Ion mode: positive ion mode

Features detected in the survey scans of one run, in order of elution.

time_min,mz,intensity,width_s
16.70,514.519,3.7e1,5
16.71,582.585,1.2e2,5
16.71,422.343,1.1e2,5
16.71,669.560,8.8e1,5
16.71,712.613,8.6e1,11
16.71,533.365,6.4e1,7
16.71,739.622,5.2e1,6
16.71,398.343,4.1e1,5
16.72,535.482,1.6e2,5
16.72,473.368,1.5e2,26
16.72,167.033,1.4e2,4
16.72,551.511,1.4e2,3
16.72,450.392,1.3e2,16
16.72,394.318,1.2e2,5
16.72,595.584,1.0e2,12
16.72,641.525,9.6e1,4
16.72,261.145,8.7e1,4
16.72,389.283,7.9e1,7
16.72,427.388,7.4e1,4
16.72,383.324,4.6e1,3
16.73,496.446,1.6e2,3
16.73,475.386,1.5e2,5
16.73,700.559,1.4e2,3
16.73,357.259,1.4e2,14
16.73,625.517,1.2e2,4
16.73,611.522,1.1e2,4
16.73,377.293,1.1e2,8
16.73,697.579,9.4e1,8
16.73,745.588,7.5e1,7
16.73,784.581,6.6e1,3
16.73,790.582,5.8e1,5
16.73,825.670,3.7e1,5
16.73,602.541,1.5e2,10
16.73,473.363,1.3e2,5
16.73,448.360,1.0e2,6
16.73,660.620,1.0e2,5
16.73,365.280,4.9e1,9
16.74,698.592,1.2e2,12
16.74,381.318,1.0e2,12
16.74,655.538,9.6e1,5
